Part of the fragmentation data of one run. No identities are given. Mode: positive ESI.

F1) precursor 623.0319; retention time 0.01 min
    125.9620	4
    269.9218	5
    287.9337	4
    289.9305	8
    290.9142	5
    291.9241	4
    311.9352	4
    329.9479	4
    331.9431	13
    333.9376	5
    351.9493	9
    352.9346	4
    353.9447	5
    373.9548	5
    393.9630	26
    395.9593	4
    413.9699	14
    415.9669	15
    455.9820	19
    457.9770	6
    475.9898	24
    477.9851	39
    478.9799	4
    540.0040	100
    541.0060	9
    558.0146	33
    623.0316	85

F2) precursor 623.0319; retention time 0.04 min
    287.9339	4
    289.9300	8
    290.9143	4
    291.9259	4
    329.9485	4
    331.9431	12
    351.9506	7
    353.9461	4
    393.9629	21
    395.9602	5
    413.9706	12
    415.9660	13
    455.9829	18
    457.9778	6
    475.9889	20
    477.9850	39
    540.0037	100
    541.0065	8
    558.0151	30
    623.0315	90

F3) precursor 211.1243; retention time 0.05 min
    70.0260	74
    86.0613	17
    98.0264	40
    98.9416	7
    104.9790	18
    112.9575	6
    114.0602	48
    116.9814	7
    122.9938	38
    124.0829	5
    126.0499	8
    127.0596	7
    130.9731	8
    132.9812	7
    134.9942	14
    138.0986	71
    148.9873	10
    153.0394	28
    154.0478	100
    155.0518	11
    155.1291	12
    161.0138	6
    164.9595	7
    166.0990	8
    167.1297	6
    183.1257	49
    194.0945	8
    211.1242	95

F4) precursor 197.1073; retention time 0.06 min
    70.0263	44
    72.0424	13
    82.0278	4
    98.0261	27
    98.9418	14
    100.0444	8
    111.9958	4
    120.9756	6
    124.0820	68
    124.9892	11
    126.0497	13
    130.9723	4
    132.9300	20
    134.9675	4
    136.9917	8
    137.0427	5
    141.1114	14
    142.9256	6
    150.9425	12
    152.0804	6
    153.0418	25
    154.0481	100
    155.0550	11
    158.9953	4
    165.0099	6
    169.1084	30
    180.0791	7
    197.1063	38

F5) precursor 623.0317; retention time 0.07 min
    269.9223	5
    287.9345	4
    289.9293	7
    290.9136	5
    291.9255	4
    331.9423	12
    333.9386	4
    351.9495	9
    353.9459	4
    373.9550	5
    393.9629	24
    413.9702	14
    415.9659	14
    455.9831	19
    457.9794	6
    475.9890	22
    477.9843	39
    540.0038	100
    541.0065	9
    558.0145	33
    623.0317	85

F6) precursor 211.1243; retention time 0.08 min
    70.0268	46
    72.0070	5
    86.0615	20
    92.9861	10
    98.0262	31
    104.9802	10
    111.9978	13
    113.0396	4
    114.0591	44
    116.9820	9
    122.9931	16
    126.0491	8
    127.0588	9
    130.9729	5
    132.9832	4
    134.9936	14
    138.0997	76
    146.9956	5
    149.0109	5
    153.0417	7
    154.0480	100
    155.1307	15
    166.0979	7
    183.1266	39
    194.0973	5
    197.1080	9
    209.1095	5
    211.1241	83

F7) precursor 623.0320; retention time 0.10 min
    125.9623	4
    269.9224	5
    287.9341	4
    289.9298	6
    290.9136	4
    291.9252	4
    329.9482	4
    331.9437	12
    333.9387	4
    351.9505	9
    353.9459	5
    373.9555	4
    393.9635	22
    395.9603	4
    413.9695	13
    415.9654	12
    455.9825	19
    457.9787	6
    475.9889	22
    477.9857	36
    540.0042	100
    541.0069	9
    558.0150	32
    623.0317	88

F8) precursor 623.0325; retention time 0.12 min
    269.9220	4
    287.9345	4
    289.9298	7
    290.9153	5
    291.9254	4
    329.9475	4
    331.9431	13
    351.9509	10
    353.9453	5
    373.9559	4
    393.9629	24
    413.9698	14
    415.9659	13
    455.9827	19
    457.9789	6
    475.9902	21
    477.9855	40
    540.0041	100
    541.0064	10
    558.0157	33
    623.0325	96

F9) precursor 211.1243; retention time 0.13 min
    70.0263	44
    72.0053	8
    82.0285	4
    86.0615	24
    92.9864	5
    98.0261	42
    104.9807	10
    111.9968	5
    112.9608	3
    114.0596	44
    116.9811	8
    122.9945	28
    127.0565	13
    132.9278	5
    132.9810	5
    134.9940	7
    138.1004	62
    148.9846	5
    153.0385	15
    154.0482	100
    155.0515	8
    155.1274	8
    161.0143	5
    166.0969	15
    183.1263	29
    194.0963	7
    197.1041	3
    211.1245	88

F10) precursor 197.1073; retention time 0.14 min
    70.0266	30
    72.0420	3
    72.8984	5
    98.0266	22
    98.9438	11
    100.0425	5
    106.9765	5
    110.0281	5
    111.9943	4
    116.9554	8
    118.9782	3
    120.9749	5
    124.0823	45
    124.9895	8
    127.0579	4
    130.9738	5
    132.9298	16
    134.9696	5
    141.1116	12
    142.9281	4
    150.9429	17
    152.0838	4
    153.0388	9
    154.0484	100
    155.0507	5
    169.1090	25
    180.0797	4
    197.1060	26

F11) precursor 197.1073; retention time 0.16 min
    70.0267	37
    70.9194	5
    72.0426	12
    72.8984	5
    98.0260	20
    98.9416	18
    98.9714	3
    100.0430	17
    106.9747	4
    111.9945	7
    114.9160	3
    116.9549	6
    120.9785	3
    124.0827	47
    124.9882	21
    125.0462	3
    127.0589	3
    130.9730	3
    132.9305	22
    136.9899	10
    141.1105	16
    150.9417	16
    153.0402	18
    154.0477	100
    155.0523	6
    155.9503	4
    169.1101	21
    197.1061	39

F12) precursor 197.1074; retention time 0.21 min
    70.0267	34
    70.9192	5
    72.0431	16
    72.8989	6
    98.0260	28
    98.9421	6
    100.0431	12
    111.9528	5
    114.9162	8
    116.9542	6
    124.0819	52
    124.9887	9
    127.0570	4
    132.9296	38
    134.9339	4
    134.9659	5
    136.9928	6
    141.1093	15
    142.9260	10
    150.9434	46
    153.0408	22
    154.0478	100
    155.0557	9
    155.9493	12
    169.1088	29
    173.9577	5
    195.0913	4
    197.1071	31

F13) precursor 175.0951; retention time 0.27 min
    68.0099	2
    70.0264	100
    71.0108	4
    71.0280	2
    72.0413	4
    84.0089	2
    84.0448	9
    92.9854	2
    98.0286	2
    98.9513	2
    100.9743	2
    112.0442	2
    116.0399	14
    121.0097	2
    130.0358	3
    130.0686	15
    134.0321	2
    135.0364	2
    136.9996	2
    137.0397	2
    145.0500	2
    158.0711	4
    175.0955	4

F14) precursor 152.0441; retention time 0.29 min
    77.0014	11
    77.9967	3
    79.0167	6
    79.9911	3
    80.0125	14
    81.0204	8
    82.0036	3
    84.0436	2
    92.9727	3
    94.0309	19
    95.0155	4
    96.0479	4
    106.0332	18
    107.0044	3
    107.0406	5
    108.0126	4
    109.0172	3
    110.0027	22
    122.0309	3
    123.0370	6
    124.0457	10
    128.0152	4
    133.0032	2
    134.0316	100
    135.0018	44
    135.0367	6
    136.0063	3
    137.0173	2

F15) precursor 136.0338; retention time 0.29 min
    64.9750	2
    66.9898	2
    76.9759	1
    77.0019	5
    82.0037	2
    84.0447	1
    91.0198	8
    91.9897	22
    93.0356	2
    94.0055	8
    95.0149	4
    102.0127	1
    103.0211	9
    105.0132	3
    109.0190	6
    110.0406	1
    119.0048	100
    120.0075	5
    121.0347	4
    136.0336	50

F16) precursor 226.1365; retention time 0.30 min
    70.0266	17
    84.0444	17
    98.0260	7
    110.0407	2
    111.9940	2
    112.0436	9
    121.0340	2
    122.9924	2
    124.9893	3
    125.0414	100
    126.0471	5
    127.0558	3
    134.9971	2
    136.0846	8
    136.9913	2
    141.0383	2
    141.0749	10
    148.9860	2
    153.0400	10
    154.0478	67
    155.0515	3
    169.0733	9
    181.1106	21
    182.1151	2
    209.1082	93
    210.1115	3
    211.0897	2
    226.1366	7

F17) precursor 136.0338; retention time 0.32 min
    64.9735	2
    66.9894	2
    77.0023	1
    82.0045	1
    91.0196	3
    91.9897	22
    94.0056	6
    103.0212	5
    109.0185	4
    119.0047	100
    120.0071	4
    121.0359	1
    136.0335	49

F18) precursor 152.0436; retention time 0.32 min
    64.9750	2
    77.0013	6
    77.9965	2
    79.0169	8
    79.9874	2
    80.0123	7
    81.0202	2
    82.0034	3
    82.0271	2
    92.9725	3
    93.0198	2
    94.0307	6
    95.0156	3
    96.0475	4
    106.0323	14
    107.0027	8
    107.0412	2
    108.0115	5
    109.0193	3
    110.0030	47
    122.0299	3
    123.0380	3
    124.0452	6
    128.0174	4
    134.0316	69
    135.0019	100
    135.0346	4
    136.0056	4

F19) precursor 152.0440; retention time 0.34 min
    64.9979	3
    77.0011	9
    77.9974	2
    79.0173	9
    80.0121	13
    81.0202	9
    93.0249	1
    94.0311	12
    95.0145	5
    95.0387	2
    96.0471	2
    105.0123	4
    106.0329	24
    107.0172	2
    107.0397	6
    108.0127	4
    110.0028	10
    122.0310	3
    123.0379	7
    124.0451	9
    128.0151	2
    133.0224	2
    134.0316	100
    135.0017	17
    135.0347	6
    137.0186	2
    150.0498	3
    152.0416	4

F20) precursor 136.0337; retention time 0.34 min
    64.9745	2
    64.9994	4
    66.9894	2
    76.9769	1
    77.0010	24
    78.0064	2
    80.9965	2
    82.0039	2
    91.0193	41
    91.9899	25
    92.0228	4
    92.9925	2
    93.0350	12
    94.0058	9
    94.0391	1
    95.0151	11
    102.0133	4
    103.0212	52
    104.0245	4
    105.0126	10
    107.0176	4
    109.0205	4
    110.0029	2
    119.0046	100
    120.0079	3
    121.0347	23
    122.0372	3
    136.0332	42

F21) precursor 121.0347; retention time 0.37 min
    62.9827	3
    64.9995	20
    77.0008	100
    78.0077	13
    79.0163	4
    80.9966	9
    91.0189	87
    92.0225	8
    93.0349	8
    94.0078	29
    95.0149	34
    102.0126	16
    103.0213	93
    104.0266	5
    105.0126	21
    119.0181	7
    121.0341	10

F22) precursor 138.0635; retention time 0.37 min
    65.0000	3
    77.0012	43
    78.0069	3
    80.9962	3
    91.0195	64
    92.0228	3
    93.0353	18
    94.0072	5
    94.0394	1
    95.0153	18
    102.0134	7
    103.0213	100
    104.0250	6
    105.0122	17
    119.0051	5
    120.0251	1
    121.0346	52
    122.0386	4
    136.0336	2

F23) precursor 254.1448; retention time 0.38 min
    70.0265	4
    97.0424	2
    98.0265	16
    99.0317	1
    112.0552	1
    122.0664	4
    125.0414	27
    126.0445	2
    153.0399	1
    154.0479	2
    166.1094	5
    167.0936	51
    168.0973	4
    194.1073	17
    195.0914	100
    196.0950	7
    220.0888	2
    237.1169	2
    254.1446	10

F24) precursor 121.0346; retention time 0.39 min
    64.9990	22
    77.0012	100
    78.0086	4
    79.0178	8
    80.9970	4
    91.0195	80
    92.0248	6
    93.0004	5
    94.0074	15
    95.0153	30
    102.0145	10
    103.0209	71
    104.0253	5
    105.0107	24
    121.0355	6

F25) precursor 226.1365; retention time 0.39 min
    70.0263	16
    72.0420	4
    82.0291	4
    84.0447	24
    85.0038	5
    86.0610	2
    98.0262	4
    99.0586	14
    110.0376	2
    112.0441	15
    113.0033	6
    125.0414	100
    126.0463	6
    127.0572	18
    129.0732	3
    136.0838	5
    138.1001	11
    153.0394	10
    154.0479	56
    155.0528	5
    156.0631	5
    166.0999	2
    181.1106	20
    183.1265	13
    209.1083	93
    210.1110	4
    211.1242	20
    226.1353	6

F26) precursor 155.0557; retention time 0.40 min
    68.0104	3
    70.0265	69
    71.0295	2
    80.0118	3
    82.0288	50
    83.0334	3
    84.0380	1
    85.0036	15
    93.0237	1
    95.0261	1
    97.0433	2
    98.0277	4
    99.0583	12
    108.0500	1
    110.0284	7
    112.0460	1
    113.0019	2
    114.0106	3
    125.0408	2
    127.0573	42
    128.0605	2
    130.0363	4
    130.9718	1
    137.0473	2
    138.0255	1
    148.9855	1
    153.0394	4
    155.0558	100

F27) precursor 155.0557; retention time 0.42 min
    68.0102	2
    70.0262	80
    71.0287	1
    80.0125	2
    82.0284	44
    83.0347	6
    85.0036	15
    86.0105	2
    92.9861	2
    97.0416	1
    98.0269	8
    98.9879	1
    99.0580	12
    108.0483	1
    109.0443	1
    110.0283	7
    111.9981	2
    112.0444	1
    112.9599	2
    114.0100	3
    127.0573	41
    128.0604	3
    130.0385	2
    130.9725	2
    137.0419	1
    138.0258	2
    153.0392	3
    155.0555	100

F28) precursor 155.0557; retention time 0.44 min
    70.0264	87
    71.0301	4
    72.8992	2
    80.0137	4
    82.0286	60
    83.0381	3
    83.9794	2
    84.0442	2
    85.0040	17
    92.9853	3
    95.0267	4
    97.0076	2
    97.0437	2
    98.0264	12
    99.0578	21
    100.0619	2
    107.0253	2
    108.0376	2
    109.0441	2
    110.0297	6
    111.9964	2
    123.0251	3
    124.0342	6
    127.0574	51
    128.0587	3
    130.0373	4
    153.0389	5
    155.0558	100

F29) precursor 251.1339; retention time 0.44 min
    70.0266	3
    82.0165	1
    86.0609	1
    93.0104	1
    95.0261	1
    98.0263	10
    110.0394	18
    122.0667	3
    125.0415	19
    126.0442	1
    136.0348	1
    154.0479	2
    166.0366	2
    166.1094	1
    167.0936	29
    168.0970	2
    178.1107	6
    194.1072	5
    195.0914	100
    196.0947	5
    223.1369	1
    237.1173	1
    251.1336	4

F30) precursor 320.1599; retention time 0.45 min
    70.0262	3
    85.0037	3
    98.0264	13
    100.0427	2
    107.0165	10
    110.0388	3
    127.0571	4
    134.0316	7
    135.0383	2
    136.0476	14
    137.0457	2
    146.0334	4
    155.0562	12
    163.0615	2
    174.0317	2
    186.0685	2
    188.0847	8
    191.0595	2
    216.0826	18
    217.0857	3
    232.1270	3
    233.1106	49
    234.1139	6
    260.1228	4
    261.1077	100
    262.1116	11
    303.1327	7
    320.1598	20

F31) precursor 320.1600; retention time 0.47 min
    70.0265	4
    85.0044	3
    98.0262	16
    100.0432	3
    107.0170	12
    110.0389	4
    112.0556	3
    120.0502	2
    127.0574	4
    134.0315	7
    135.0393	3
    136.0475	16
    146.0332	5
    155.0561	11
    163.0618	3
    175.0958	3
    186.0696	2
    188.0853	8
    211.0880	3
    216.0822	20
    217.0848	2
    233.1102	49
    234.1144	7
    260.1231	3
    261.1073	100
    262.1111	11
    303.1322	6
    320.1593	23

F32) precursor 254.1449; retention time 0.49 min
    70.0262	4
    98.0265	13
    110.0395	2
    122.0663	3
    124.0825	2
    125.0411	21
    126.0452	1
    127.0577	2
    152.0805	4
    154.0478	2
    166.1096	1
    167.0936	30
    168.0970	2
    169.1094	11
    194.1070	5
    195.0914	100
    196.0943	7
    197.1070	12
    237.1163	1
    254.1450	7

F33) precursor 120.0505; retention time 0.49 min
    64.9984	5
    77.0009	37
    80.9962	4
    91.0194	57
    92.0232	7
    93.0363	5
    95.0149	20
    102.0140	14
    103.0214	100
    104.0256	18
    105.0128	21
    118.0338	14
    120.0505	15

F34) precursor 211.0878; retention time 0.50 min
    68.0103	8
    70.0263	32
    84.0089	4
    84.0446	5
    86.0244	30
    91.0192	3
    96.0108	5
    98.0267	60
    99.0299	3
    114.0238	79
    118.0349	9
    120.0139	7
    122.0384	3
    132.0160	6
    134.0319	7
    137.0792	4
    138.0988	4
    146.0333	17
    154.0477	5
    155.0556	4
    165.0782	19
    167.0921	3
    168.0312	7
    170.0470	4
    174.0312	4
    181.0735	4
    193.0755	6
    211.0875	100

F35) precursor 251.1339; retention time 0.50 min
    70.0267	5
    83.0240	3
    84.0450	5
    86.0599	3
    91.0186	2
    93.0113	2
    95.0257	3
    98.0260	12
    98.9426	2
    107.0169	4
    110.0396	42
    120.0500	4
    122.0675	2
    125.0412	24
    129.0724	3
    130.9729	6
    136.0474	8
    148.9859	4
    154.0482	3
    166.0361	4
    167.0933	35
    178.1107	9
    194.1066	5
    195.0915	100
    196.0940	5
    223.1352	3
    234.1043	2
    251.1333	5

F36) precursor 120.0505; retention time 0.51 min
    64.9991	3
    77.0013	33
    78.0063	2
    80.9967	3
    89.0022	2
    91.0193	57
    92.0229	5
    95.0150	18
    96.0186	3
    102.0132	8
    103.0208	100
    104.0237	16
    105.0115	13
    106.0168	3
    118.0349	10
    120.0509	16

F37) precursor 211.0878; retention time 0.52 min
    68.0102	8
    70.0263	29
    84.0082	3
    86.0244	31
    91.0195	4
    94.0314	5
    96.0114	3
    98.0264	68
    104.0226	3
    114.0240	83
    114.0599	3
    115.0260	3
    118.0345	9
    120.0145	7
    121.0340	3
    122.0380	5
    132.0152	5
    138.1009	3
    146.0330	18
    154.0476	4
    165.0779	5
    167.0938	4
    168.0301	4
    170.0478	3
    174.0315	2
    186.0435	2
    193.0757	2
    211.0876	100

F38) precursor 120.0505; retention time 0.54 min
    77.0017	26
    91.0195	58
    95.0156	13
    102.0146	7
    103.0212	100
    104.0253	10
    105.0145	14
    105.0409	4
    118.0362	9

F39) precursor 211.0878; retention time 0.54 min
    68.0105	7
    70.0265	26
    84.0083	4
    84.0450	3
    86.0245	27
    91.0201	2
    92.0211	2
    94.0322	2
    96.0107	2
    98.0266	71
    103.0212	3
    104.0254	3
    114.0236	74
    118.0346	5
    120.0147	3
    121.0342	3
    122.0373	7
    132.0150	3
    136.0482	3
    137.0799	2
    138.0985	3
    146.0333	9
    154.0468	4
    167.0945	3
    168.0322	5
    170.0468	3
    183.1264	2
    211.0874	100

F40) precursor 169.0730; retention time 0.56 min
    68.0106	2
    70.0264	100
    71.0299	3
    72.0061	21
    92.0225	1
    94.0316	1
    95.0271	1
    96.0469	26
    98.0263	30
    99.0265	1
    103.0210	5
    104.0251	11
    105.0273	1
    113.0757	2
    120.0514	3
    121.0541	8
    124.0457	6
    125.0406	1
    125.0781	3
    134.0319	4
    137.0416	2
    139.0578	2
    141.0750	10
    152.0439	4
    153.0418	1
    154.0478	5
    167.0576	3
    169.0726	47

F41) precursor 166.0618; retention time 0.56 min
    70.0263	17
    72.0056	3
    77.0016	5
    79.0174	6
    91.0193	10
    93.0353	10
    95.0153	2
    96.0470	5
    98.0263	6
    102.0134	2
    103.0213	100
    104.0248	6
    105.0131	2
    107.0175	2
    118.0343	2
    119.0419	4
    120.0506	100
    121.0535	7
    123.0630	1
    124.0445	2
    141.0739	3
    152.0435	1
    154.0461	1
    164.0686	2

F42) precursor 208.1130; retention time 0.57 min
    70.0260	3
    77.0009	6
    84.0446	2
    86.0246	2
    91.0194	18
    93.0355	17
    94.0311	1
    95.0147	4
    98.0262	5
    103.0214	40
    104.0243	1
    105.0121	2
    107.0165	2
    110.0380	1
    114.0239	5
    118.0349	1
    121.0345	100
    122.0379	4
    125.0410	1
    138.0992	1
    145.0503	2
    150.9421	1
    154.0482	2
    160.0500	1
    181.0748	2

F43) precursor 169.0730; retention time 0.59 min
    68.0101	3
    70.0266	100
    71.0302	3
    72.0062	24
    82.0287	2
    94.0284	2
    96.0465	25
    97.0511	2
    98.0267	28
    99.0233	1
    110.0309	2
    111.0586	1
    111.9977	2
    113.0758	2
    121.0508	4
    124.0459	9
    125.0786	3
    134.0323	6
    137.0418	2
    139.0587	2
    141.0749	12
    142.0778	2
    151.0604	2
    152.0448	5
    153.0407	3
    154.0472	6
    167.0573	3
    169.0729	42

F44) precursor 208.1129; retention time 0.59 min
    70.0265	4
    77.0014	3
    84.0082	2
    84.0449	5
    91.0189	21
    93.0351	16
    95.0170	3
    98.0268	4
    103.0215	37
    104.0240	2
    105.0125	3
    107.0173	2
    110.0402	2
    114.0253	2
    121.0347	100
    122.0383	5
    122.9928	2
    125.0411	4
    132.0525	1
    132.9288	2
    134.9955	2
    136.0470	1
    138.0996	5
    145.0467	3
    146.0330	1
    154.0475	2
    162.0652	2
    181.0737	1

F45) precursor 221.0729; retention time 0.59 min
    70.0268	7
    84.0452	5
    86.0612	4
    91.0191	3
    94.0309	2
    98.9418	12
    103.0209	3
    104.0168	3
    107.0168	21
    110.0399	10
    115.0220	3
    116.9554	4
    119.0181	3
    120.0506	5
    130.0363	97
    130.9733	3
    131.0402	6
    132.0159	90
    133.0199	6
    134.9698	3
    136.0472	5
    140.0239	2
    147.0663	3
    157.0505	37
    158.0351	100
    159.0379	8
    160.0459	3
    175.0628	21

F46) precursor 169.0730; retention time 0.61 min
    70.0263	100
    72.0068	16
    77.0004	6
    95.0253	7
    96.0468	27
    98.0260	41
    103.0214	9
    104.0221	5
    108.0356	6
    109.0427	12
    110.0268	4
    115.0243	9
    117.0278	4
    120.0534	7
    121.0468	7
    122.0531	8
    124.0460	7
    125.0389	4
    130.0341	19
    133.0471	5
    134.0308	24
    141.0744	11
    143.0454	5
    151.0603	6
    153.0394	5
    154.0460	10
    167.0595	5
    169.0730	39

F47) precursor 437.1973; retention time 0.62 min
    70.0264	20
    84.0445	2
    110.0398	2
    115.0553	4
    116.0392	2
    127.0572	6
    129.0729	4
    130.0194	2
    136.0474	75
    137.0518	8
    141.0752	2
    143.0909	2
    147.0499	4
    155.0554	8
    169.1099	4
    185.0711	3
    197.0807	2
    203.0819	100
    204.0851	10
    207.0923	25
    208.0925	3
    209.0728	2
    212.1197	9
    213.1228	2
    226.1000	2
    235.0918	2
    244.1127	6
    269.1450	3

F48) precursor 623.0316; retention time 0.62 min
    287.9312	5
    289.9297	6
    290.9140	4
    291.9255	4
    331.9421	12
    333.9389	4
    351.9507	8
    353.9457	4
    393.9627	22
    395.9586	4
    413.9700	14
    415.9659	13
    455.9825	18
    457.9783	5
    475.9901	21
    477.9854	40
    540.0034	100
    541.0066	10
    558.0145	33
    621.2972	4
    623.0312	90

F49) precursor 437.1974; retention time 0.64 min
    70.0265	22
    71.0298	2
    84.0457	1
    91.0192	1
    110.0399	2
    115.0555	3
    116.0407	1
    119.0179	2
    127.0573	4
    129.0733	2
    136.0476	83
    137.0510	9
    141.0753	1
    147.0504	1
    155.0558	5
    169.0734	1
    169.1091	2
    185.0695	2
    203.0818	100
    204.0850	9
    205.0855	1
    207.0921	21
    208.0949	2
    212.1192	4
    233.1126	1
    235.0893	2
    244.1123	1
    269.1452	2

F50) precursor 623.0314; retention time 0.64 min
    125.9620	5
    269.9223	5
    287.9329	4
    289.9309	7
    290.9147	4
    331.9433	12
    351.9499	10
    353.9458	5
    393.9628	25
    413.9702	16
    415.9664	15
    455.9818	22
    457.9790	8
    475.9889	23
    477.9848	39
    540.0032	100
    541.0067	9
    558.0147	34
    623.0316	100

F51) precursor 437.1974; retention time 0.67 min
    70.0263	17
    86.0613	2
    91.0189	1
    110.0385	2
    115.0557	3
    119.0184	2
    127.0573	5
    129.0732	2
    136.0476	73
    137.0511	8
    141.0755	1
    155.0556	5
    157.0727	2
    169.0740	1
    169.1095	2
    173.1047	1
    185.0694	3
    201.1024	3
    203.0819	100
    204.0851	9
    205.0884	2
    207.0922	22
    208.0959	4
    212.1201	7
    226.0996	2
    235.0900	3
    254.1339	2
    269.1457	4

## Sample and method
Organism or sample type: Staphylococcus sp.
Mass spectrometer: impact HD
Run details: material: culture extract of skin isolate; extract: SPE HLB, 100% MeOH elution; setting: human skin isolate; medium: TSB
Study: Human Skin Microbiome Isolates
Tags: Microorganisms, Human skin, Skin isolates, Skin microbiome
